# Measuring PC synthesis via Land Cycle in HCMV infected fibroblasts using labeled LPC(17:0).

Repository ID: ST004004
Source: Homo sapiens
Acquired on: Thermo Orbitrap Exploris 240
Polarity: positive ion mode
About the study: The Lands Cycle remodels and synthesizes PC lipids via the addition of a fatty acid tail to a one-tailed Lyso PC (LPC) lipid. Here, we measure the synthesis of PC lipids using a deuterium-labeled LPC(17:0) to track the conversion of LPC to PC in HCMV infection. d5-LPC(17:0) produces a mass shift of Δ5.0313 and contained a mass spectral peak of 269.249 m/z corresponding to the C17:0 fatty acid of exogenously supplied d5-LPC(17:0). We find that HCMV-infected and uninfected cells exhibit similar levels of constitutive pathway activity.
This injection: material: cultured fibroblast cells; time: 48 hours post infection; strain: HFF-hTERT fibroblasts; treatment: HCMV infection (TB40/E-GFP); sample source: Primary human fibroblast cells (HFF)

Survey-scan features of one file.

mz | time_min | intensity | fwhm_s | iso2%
931.7706 | 12.38 | 3.7e5 | 6 | -
603.5343 | 12.38 | 2.1e5 | 6 | -
964.8311 | 12.38 | 1.2e5 | 7 | -
975.7588 | 12.38 | 1.2e5 | 7 | -
931.8336 | 12.38 | 8.7e4 | 7 | -
209.2012 | 12.38 | 7.1e4 | 11 | -
1351.2091 | 12.38 | 6.7e4 | 4 | -
923.7447 | 12.39 | 5.8e5 | 7 | 24
976.8314 | 12.39 | 1.7e5 | 11 | -
415.2114 | 12.39 | 8.8e4 | 39 | -
808.7740 | 12.39 | 7.4e4 | 6 | -
579.4019 | 12.39 | 6.0e4 | 4 | -
828.7582 | 12.41 | 4.3e5 | 4 | 16
953.9252 | 12.41 | 4.0e5 | 4 | -
749.6197 | 12.41 | 3.6e5 | 5 | -
992.7487 | 12.41 | 9.1e4 | 5 | -
991.9414 | 12.41 | 7.0e4 | 4 | -
917.8326 | 12.41 | 6.5e4 | 4 | -
885.7291 | 12.42 | 5.7e5 | 4 | -
920.8631 | 12.42 | 3.1e5 | 7 | -
718.6489 | 12.42 | 1.3e5 | 4 | -
937.7425 | 12.42 | 1.2e5 | 5 | -
492.4260 | 12.42 | 7.7e4 | 39 | -
911.8759 | 12.42 | 7.6e4 | 5 | -
601.4859 | 12.42 | 5.6e4 | 36 | -
1339.0991 | 12.42 | 5.3e4 | 7 | -
952.8315 | 12.44 | 5.1e5 | 10 | -
764.7268 | 12.44 | 2.8e5 | 6 | -
938.8155 | 12.44 | 2.7e5 | 7 | -
715.5782 | 12.44 | 2.6e5 | 6 | -
1036.9255 | 12.44 | 2.1e5 | 8 | 42
957.7870 | 12.44 | 1.3e5 | 7 | -
258.2701 | 12.44 | 1.2e5 | 18 | -
1546.3728 | 12.44 | 9.2e4 | 5 | -
721.6598 | 12.44 | 7.9e4 | 4 | -
736.6959 | 12.45 | 2.6e5 | 5 | -
611.1834 | 12.45 | 1.9e5 | 155 | -
1022.9095 | 12.45 | 1.8e5 | 7 | -
1508.3567 | 12.45 | 1.1e5 | 5 | -
776.7270 | 12.45 | 7.7e4 | 8 | -
1338.2054 | 12.46 | 3.5e5 | 5 | 59
1333.2497 | 12.48 | 3.7e5 | 4 | 50
1051.8654 | 12.48 | 1.3e5 | 5 | -
894.8624 | 12.48 | 1.2e5 | 3 | -
729.5761 | 12.48 | 1.0e5 | 3 | -
681.4830 | 12.48 | 5.6e4 | 25 | -
726.7116 | 12.49 | 5.1e5 | 4 | 19
698.6802 | 12.49 | 4.1e5 | 4 | -
677.5626 | 12.49 | 3.8e5 | 6 | -
1938.7887 | 12.49 | 3.5e5 | 3 | 94
1379.3285 | 12.49 | 3.5e5 | 4 | 57
1278.2072 | 12.49 | 2.7e5 | 4 | 68
1321.2499 | 12.49 | 1.4e5 | 5 | 50
712.6959 | 12.49 | 1.3e5 | 4 | -
1316.1634 | 12.49 | 1.2e5 | 4 | -
1366.3158 | 12.49 | 1.2e5 | 3 | -
834.7897 | 12.49 | 1.0e5 | 7 | -
908.8040 | 12.49 | 1.0e5 | 6 | -
383.3671 | 12.49 | 9.6e4 | 7 | -
918.8833 | 12.49 | 6.4e4 | 6 | -
484.1553 | 12.49 | 5.5e4 | 19 | -
932.8623 | 12.50 | 6.3e5 | 7 | -
979.9411 | 12.50 | 4.4e5 | 4 | 24
978.8473 | 12.50 | 1.8e5 | 16 | -
1535.3750 | 12.50 | 1.7e5 | 4 | -
1795.4842 | 12.50 | 1.3e5 | 4 | -
969.7717 | 12.50 | 1.3e5 | 15 | -
751.5612 | 12.50 | 8.4e4 | 12 | -
973.7243 | 12.50 | 7.2e4 | 17 | -
768.7062 | 12.50 | 6.9e4 | 11 | -
1062.9414 | 12.50 | 6.0e4 | 15 | -
543.4295 | 12.50 | 5.3e4 | 5 | -
911.7448 | 12.52 | 2.9e5 | 6 | -
1326.2049 | 12.52 | 1.2e5 | 7 | 71
670.6496 | 12.52 | 1.2e5 | 5 | -
1496.3564 | 12.52 | 9.7e4 | 3 | -
963.7586 | 12.52 | 7.8e4 | 3 | -
405.2101 | 12.52 | 7.5e4 | 22 | -
965.8343 | 12.52 | 6.9e4 | 5 | -
277.1797 | 12.52 | 6.2e4 | 39 | -
678.3635 | 12.52 | 5.9e4 | 7 | -
998.9095 | 12.53 | 4.5e5 | 7 | -
857.8313 | 12.53 | 4.2e5 | 5 | -
770.6800 | 12.53 | 3.3e5 | 5 | -
919.7706 | 12.53 | 2.2e5 | 6 | -
288.9218 | 12.53 | 8.5e4 | 14 | -
1012.9253 | 12.55 | 4.8e5 | 16 | -
941.9253 | 12.55 | 2.7e5 | 4 | -
565.5186 | 12.55 | 1.7e5 | 4 | -
854.7740 | 12.55 | 1.7e5 | 4 | -
968.7688 | 12.55 | 1.5e5 | 17 | -
775.6353 | 12.55 | 1.2e5 | 5 | -
1063.9446 | 12.55 | 7.2e4 | 12 | -
863.7886 | 12.55 | 6.5e4 | 5 | -
702.3993 | 12.55 | 6.5e4 | 12 | -
682.6490 | 12.56 | 7.2e5 | 6 | 14
766.7426 | 12.56 | 6.4e5 | 6 | 16
873.7293 | 12.56 | 5.2e5 | 4 | 17
908.8628 | 12.56 | 4.5e5 | 4 | 21
933.7865 | 12.56 | 2.8e5 | 15 | -
1024.9254 | 12.56 | 2.2e5 | 8 | -
579.5344 | 12.56 | 1.5e5 | 8 | -
925.7425 | 12.56 | 1.3e5 | 4 | -
724.6959 | 12.56 | 1.1e5 | 4 | -
703.5783 | 12.56 | 9.2e4 | 6 | -
942.7330 | 12.56 | 8.4e4 | 3 | -
661.4922 | 12.56 | 6.2e4 | 7 | -
786.5996 | 12.56 | 5.5e4 | 11 | -
945.7867 | 12.57 | 1.3e5 | 6 | -
1317.1154 | 12.57 | 1.2e5 | 22 | 90
279.0932 | 12.57 | 6.6e4 | 32 | -
940.8317 | 12.59 | 4.2e5 | 10 | -
741.5941 | 12.60 | 2.8e5 | 5 | -
790.7424 | 12.60 | 2.2e5 | 7 | -
762.7115 | 12.60 | 1.9e5 | 5 | -
441.2978 | 12.60 | 6.5e4 | 11 | -
563.4133 | 12.60 | 5.6e4 | 21 | -
1003.9386 | 12.60 | 5.5e4 | 7 | -
896.8049 | 12.61 | 1.6e5 | 5 | -
827.7453 | 12.61 | 8.7e4 | 7 | -
910.8205 | 12.61 | 5.9e4 | 5 | -
967.9411 | 12.63 | 6.6e5 | 5 | 25
1000.9255 | 12.63 | 4.7e5 | 11 | -
888.8022 | 12.63 | 2.8e5 | 5 | -
591.5344 | 12.63 | 1.3e5 | 4 | -
822.7898 | 12.63 | 1.3e5 | 7 | -
968.7486 | 12.63 | 9.3e4 | 6 | -
532.4478 | 12.63 | 5.5e4 | 13 | -
1745.5594 | 12.63 | 5.3e4 | 3 | -
860.8052 | 12.63 | 5.3e4 | 3 | -
921.7868 | 12.64 | 2.1e5 | 12 | 24
951.7588 | 12.64 | 1.9e5 | 4 | -
906.8828 | 12.64 | 1.2e5 | 7 | -
969.7514 | 12.64 | 1.1e5 | 3 | -
954.9289 | 12.64 | 9.1e4 | 3 | -
605.5502 | 12.64 | 8.1e4 | 9 | -
410.3476 | 12.64 | 7.9e4 | 73 | -
941.7299 | 12.64 | 7.6e4 | 3 | -
980.8992 | 12.64 | 7.0e4 | 5 | -
1050.9408 | 12.64 | 6.7e4 | 8 | -
587.4558 | 12.65 | 5.5e4 | 11 | -
966.8470 | 12.67 | 1.5e5 | 12 | -
546.3595 | 12.67 | 7.2e4 | 230 | -
751.5607 | 12.67 | 6.4e4 | 7 | -
713.6199 | 12.67 | 6.4e4 | 3 | -
906.2577 | 12.67 | 5.5e4 | 36 | -
1038.9413 | 12.68 | 2.9e5 | 7 | 22
708.6647 | 12.68 | 1.5e5 | 4 | -
811.7567 | 12.68 | 5.2e4 | 9 | -
993.9567 | 12.70 | 1.4e5 | 7 | -
959.8024 | 12.70 | 1.2e5 | 10 | -
1004.8629 | 12.70 | 6.7e4 | 9 | -
429.2401 | 12.70 | 5.9e4 | 12 | -
1872.5023 | 12.70 | 5.5e4 | 6 | -
954.8471 | 12.71 | 4.8e5 | 12 | -
746.6804 | 12.71 | 3.7e5 | 7 | 16
751.6353 | 12.71 | 2.1e5 | 7 | -
830.7741 | 12.71 | 2.0e5 | 7 | 31
1562.4032 | 12.71 | 1.2e5 | 3 | -
1870.5022 | 12.71 | 9.5e4 | 3 | -
922.8204 | 12.71 | 8.5e4 | 8 | -
944.7676 | 12.71 | 7.3e4 | 3 | -
943.7684 | 12.71 | 7.0e4 | 3 | -
1328.2210 | 12.72 | 7.2e5 | 3 | 47
946.8786 | 12.72 | 6.0e5 | 7 | -
925.7605 | 12.72 | 3.8e5 | 7 | 19
1323.2657 | 12.72 | 3.0e5 | 3 | 48
740.7274 | 12.72 | 2.0e5 | 5 | -
712.6959 | 12.72 | 1.7e5 | 5 | -
1407.3589 | 12.72 | 1.4e5 | 3 | -
848.8051 | 12.72 | 1.2e5 | 8 | -
1065.8813 | 12.72 | 8.7e4 | 3 | -
977.7742 | 12.72 | 8.2e4 | 4 | -
603.5345 | 12.72 | 7.8e4 | 11 | -
918.8829 | 12.72 | 6.4e4 | 4 | -
871.8470 | 12.74 | 4.0e5 | 5 | -
691.5783 | 12.74 | 3.3e5 | 4 | -
810.7899 | 12.74 | 1.7e5 | 5 | -
1524.3893 | 12.74 | 1.4e5 | 3 | -
894.8831 | 12.74 | 1.3e5 | 5 | -
932.8988 | 12.74 | 9.5e4 | 8 | -
646.4733 | 12.74 | 7.4e4 | 29 | -
574.3161 | 12.74 | 6.9e4 | 36 | -
490.3162 | 12.74 | 6.3e4 | 56 | -
834.7900 | 12.74 | 5.4e4 | 5 | -
853.7605 | 12.74 | 5.2e4 | 7 | -
955.9411 | 12.75 | 1.8e5 | 6 | -
898.8204 | 12.75 | 1.1e5 | 3 | -
815.7453 | 12.75 | 9.9e4 | 4 | -
512.2641 | 12.75 | 5.3e4 | 12 | -
908.8624 | 12.76 | 6.0e5 | 5 | 32
887.7450 | 12.76 | 4.0e5 | 5 | -
922.8788 | 12.76 | 2.3e5 | 6 | -
579.5344 | 12.76 | 1.8e5 | 5 | -
1354.2364 | 12.76 | 1.5e5 | 3 | -
939.7578 | 12.76 | 1.0e5 | 3 | -
1350.2844 | 12.76 | 9.1e4 | 3 | -
420.2188 | 12.76 | 5.5e4 | 41 | -
738.7118 | 12.78 | 2.1e5 | 5 | -
752.7270 | 12.78 | 1.3e5 | 7 | -
